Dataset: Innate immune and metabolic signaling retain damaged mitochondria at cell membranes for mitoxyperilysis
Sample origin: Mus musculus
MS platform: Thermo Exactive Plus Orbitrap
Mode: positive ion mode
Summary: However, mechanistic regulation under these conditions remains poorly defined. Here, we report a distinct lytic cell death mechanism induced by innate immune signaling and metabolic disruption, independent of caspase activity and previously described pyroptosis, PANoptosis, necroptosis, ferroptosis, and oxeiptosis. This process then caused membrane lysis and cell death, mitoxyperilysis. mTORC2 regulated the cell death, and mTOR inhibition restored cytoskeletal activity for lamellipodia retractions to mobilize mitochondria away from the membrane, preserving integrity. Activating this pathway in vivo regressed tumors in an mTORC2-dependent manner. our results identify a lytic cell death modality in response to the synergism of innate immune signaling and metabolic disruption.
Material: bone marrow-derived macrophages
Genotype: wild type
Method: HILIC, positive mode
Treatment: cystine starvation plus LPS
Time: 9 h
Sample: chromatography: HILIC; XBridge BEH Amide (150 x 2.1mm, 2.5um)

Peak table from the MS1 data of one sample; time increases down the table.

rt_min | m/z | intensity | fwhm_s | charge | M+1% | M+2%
11.57 | 586.2338 | 1.7e6 | 11 | - | - | -
11.57 | 256.2989 | 7.3e5 | 21 | 1 | 29 | -
11.57 | 526.2917 | 5.1e5 | 16 | - | - | -
11.57 | 286.3367 | 3.9e5 | 35 | - | - | -
11.57 | 563.3619 | 3.0e5 | 21 | 3 | 121 | -
11.57 | 614.5323 | 2.2e5 | 14 | - | - | -
11.57 | 307.7700 | 2.0e5 | 16 | - | - | -
11.57 | 764.5386 | 1.9e5 | 14 | - | - | -
11.61 | 174.0545 | 8.6e5 | 28 | - | - | -
11.61 | 502.2913 | 7.7e5 | 14 | - | - | -
11.61 | 242.3818 | 6.9e5 | 28 | - | - | -
11.61 | 505.5206 | 5.9e5 | 14 | - | - | -
11.61 | 374.5767 | 3.9e5 | 14 | 3 | 80 | -
11.61 | 420.3174 | 3.0e5 | 382 | - | - | -
11.61 | 880.4509 | 2.4e5 | 44 | - | - | -
11.61 | 394.1957 | 2.3e5 | 9 | - | - | -
11.61 | 150.0580 | 2.2e5 | 49 | - | - | -
11.65 | 480.3434 | 1.4e6 | 14 | 1 | 32 | -
11.65 | 71.0852 | 1.2e6 | 11 | - | - | -
11.65 | 282.1185 | 1.1e6 | 30 | - | - | -
11.65 | 214.3343 | 6.6e5 | 16 | - | - | -
11.65 | 214.1692 | 5.2e5 | 14 | - | - | -
11.65 | 340.3921 | 4.7e5 | 18 | - | - | -
11.65 | 156.9744 | 4.2e5 | 127 | - | - | -
11.65 | 251.7320 | 3.8e5 | 16 | - | - | -
11.65 | 203.9303 | 3.5e5 | 77 | - | - | -
11.65 | 181.1624 | 3.0e5 | 292 | - | - | -
11.65 | 450.6506 | 2.4e5 | 26 | - | - | -
11.65 | 348.3246 | 2.4e5 | 25 | - | - | -
11.65 | 214.2183 | 2.4e5 | 11 | - | - | -
11.65 | 263.1048 | 2.3e5 | 9 | - | - | -
11.65 | 452.6476 | 2.3e5 | 56 | - | - | -
11.65 | 151.9371 | 2.3e5 | 63 | - | - | -
11.65 | 112.9665 | 2.2e5 | 103 | - | - | -
11.65 | 214.2849 | 2.1e5 | 11 | - | - | -
11.65 | 192.9636 | 2.0e5 | 42 | - | - | -
11.65 | 231.1736 | 1.9e5 | 44 | - | - | -
11.69 | 215.2499 | 1.5e6 | 18 | 1 | 13 | -
11.69 | 72.0804 | 9.5e5 | 18 | - | - | -
11.69 | 477.4894 | 8.7e5 | 11 | - | - | -
